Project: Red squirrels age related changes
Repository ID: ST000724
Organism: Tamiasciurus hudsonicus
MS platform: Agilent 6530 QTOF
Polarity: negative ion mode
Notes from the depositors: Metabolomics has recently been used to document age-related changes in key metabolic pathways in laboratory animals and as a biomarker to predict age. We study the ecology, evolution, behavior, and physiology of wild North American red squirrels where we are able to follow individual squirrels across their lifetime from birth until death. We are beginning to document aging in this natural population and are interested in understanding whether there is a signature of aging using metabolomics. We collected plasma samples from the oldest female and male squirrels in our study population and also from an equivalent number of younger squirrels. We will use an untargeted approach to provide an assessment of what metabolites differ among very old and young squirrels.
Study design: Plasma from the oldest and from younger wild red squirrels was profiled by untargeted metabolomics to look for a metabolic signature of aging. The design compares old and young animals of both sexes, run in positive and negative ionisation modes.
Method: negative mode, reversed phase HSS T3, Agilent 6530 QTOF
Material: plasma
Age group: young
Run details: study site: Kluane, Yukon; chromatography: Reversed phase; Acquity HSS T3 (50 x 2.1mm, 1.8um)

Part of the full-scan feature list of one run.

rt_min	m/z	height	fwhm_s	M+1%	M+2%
21.53	511.286	1.2e3	5	-	-
21.53	114.934	1.0e3	13	-	-
21.54	469.362	1.6e3	4	-	-
21.55	276.160	3.8e3	4	-	-
21.55	299.222	3.1e3	4	19	-
21.55	383.186	1.8e3	3	-	-
21.55	443.227	1.0e3	4	-	-
21.56	269.212	3.4e3	4	20	-
21.57	410.194	1.4e3	8	51	-
21.58	775.389	2.2e3	7	41	-
21.59	243.197	2.6e3	3	13	-
21.59	477.321	2.1e3	4	25	-
21.59	431.204	1.2e3	5	-	-
21.60	293.212	4.8e3	5	23	-
21.60	363.216	4.3e3	4	24	-
21.60	331.205	2.2e3	4	-	-
21.60	146.927	1.6e3	24	-	-
21.60	467.296	1.4e3	4	37	-
21.60	569.403	1.3e3	3	-	-
21.60	420.092	9.8e2	3	-	-
21.60	405.257	1.1e3	3	-	-
21.60	353.190	1.1e3	6	38	57
21.62	163.897	3.1e3	35	-	-
21.63	555.426	2.0e3	3	50	-
21.63	201.890	1.5e3	12	-	-
21.64	570.258	1.3e3	3	-	-
21.64	192.928	1.1e3	14	-	-
21.65	502.271	5.2e3	3	36	37
21.65	580.288	2.6e3	4	27	-
21.65	279.867	1.0e3	23	-	-
21.65	484.305	2.9e3	3	-	-
21.65	165.894	1.4e3	31	-	-
21.65	198.931	1.3e3	14	-	-
21.65	310.930	1.0e3	29	-	-
21.65	465.275	1.0e3	9	-	-
21.67	173.926	2.8e3	34	-	-
21.67	475.292	1.3e3	3	-	-
21.67	233.861	1.2e3	36	-	-
21.68	207.836	1.6e3	13	-	-
21.68	339.214	9.9e2	3	-	-
